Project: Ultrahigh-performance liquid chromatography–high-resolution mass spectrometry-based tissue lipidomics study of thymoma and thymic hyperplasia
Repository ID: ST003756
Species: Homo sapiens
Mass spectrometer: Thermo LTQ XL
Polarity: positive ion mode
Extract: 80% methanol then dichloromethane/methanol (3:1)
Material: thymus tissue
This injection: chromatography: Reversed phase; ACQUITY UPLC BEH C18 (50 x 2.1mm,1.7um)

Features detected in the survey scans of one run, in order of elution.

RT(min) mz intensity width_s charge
10.39 663.476 2.8e3 12 -
10.41 616.498 9.2e3 16 -
10.41 632.472 7.2e3 13 -
10.41 145.017 3.6e3 73 -
10.41 770.581 3.2e3 6 -
10.42 117.102 3.5e3 29 -
10.44 686.206 4.1e3 5 -
10.44 270.207 3.5e3 6 -
10.46 152.071 6.1e3 16 -
10.49 198.168 9.9e3 26 -
10.49 200.037 6.7e3 4 -
10.49 429.474 4.2e3 10 -
10.49 966.318 3.6e3 24 -
10.49 636.583 3.1e3 8 -
10.49 114.055 2.8e3 11 -
10.51 641.510 2.5e4 13 1
10.51 658.487 7.4e3 12 -
10.51 338.335 4.6e3 5 -
10.51 401.410 4.5e3 7 -
10.51 385.359 3.3e3 7 -
10.51 333.334 2.9e3 68 -
10.51 807.624 2.8e3 9 -
10.53 133.105 3.9e3 17 -
10.53 772.604 3.0e3 5 -
10.56 385.343 4.8e3 18 -
10.56 770.579 3.9e3 8 -
10.58 657.484 1.9e4 13 -
10.58 429.394 1.1e4 25 -
10.58 1024.851 3.0e3 15 -
10.59 754.574 1.5e4 16 -
10.59 200.039 6.5e3 10 -
10.59 385.340 4.4e3 6 -
10.59 431.383 2.8e3 59 -
10.61 488.393 3.9e3 22 -
10.63 200.034 6.8e3 6 -
10.63 429.480 4.0e3 14 -
10.63 824.650 2.9e3 12 -
10.63 839.648 2.8e3 12 -
10.65 598.576 4.2e3 33 -
10.66 755.576 6.3e3 16 -
10.66 339.334 3.8e3 50 -
10.66 384.310 3.4e3 17 -
10.66 548.538 3.0e3 14 -
10.66 812.509 2.8e3 8 -
10.68 566.550 4.1e4 11 1
10.68 750.539 8.6e3 15 1
10.68 200.035 5.7e3 9 -
10.70 728.523 6.2e3 17 -
10.70 728.534 6.2e3 13 -
10.70 338.318 4.2e3 13 -
10.70 710.545 3.0e3 6 -
10.71 384.377 3.5e3 30 -
10.71 429.439 3.0e3 13 -
10.73 384.373 6.6e3 27 -
10.73 572.441 6.1e3 18 -
10.73 728.593 6.0e3 14 -
10.73 766.572 3.7e3 13 -
10.75 384.336 1.5e4 24 1
10.75 384.359 1.4e4 72 -
10.75 429.395 1.1e4 19 1
10.75 429.419 1.0e4 30 1
10.75 611.607 4.1e3 13 1
10.75 767.699 3.9e3 7 -
10.75 283.020 3.7e3 10 -
10.75 429.367 3.2e3 5 -
10.75 729.538 3.2e3 14 -
10.75 428.390 2.9e3 7 -
10.75 932.500 2.8e3 14 -
10.77 200.037 6.4e3 6 -
10.77 428.385 4.4e3 37 -
10.77 429.373 4.0e3 16 -
10.77 800.146 3.5e3 10 -
10.77 676.680 2.8e3 20 -
10.78 384.337 1.2e4 31 -
10.78 758.605 4.4e3 16 1
10.80 152.071 5.0e3 17 -
10.80 429.366 3.5e3 7 -
10.80 151.096 3.2e3 62 -
10.80 384.386 3.2e3 34 -
10.80 384.313 2.8e3 21 -
10.82 966.363 2.8e3 5 -
10.83 662.570 5.2e3 17 1
10.83 765.608 3.7e3 24 -
10.83 429.496 3.6e3 4 -
10.83 286.238 3.1e3 13 -
10.83 139.058 2.9e3 13 -
10.85 796.584 3.2e4 15 1
10.85 338.331 7.3e3 20 -
10.85 200.039 7.2e3 8 -
10.87 384.372 5.3e3 5 -
10.88 788.551 3.3e3 6 -
10.88 218.061 2.9e3 64 -
10.90 788.589 9.3e3 21 -
10.90 788.673 4.3e3 17 -
10.90 136.061 3.6e3 6 -
10.90 131.118 3.6e3 25 -
10.92 788.580 7.1e3 18 -
10.92 429.502 3.8e3 4 -
10.92 788.683 3.4e3 12 1
10.92 429.367 3.1e3 47 -
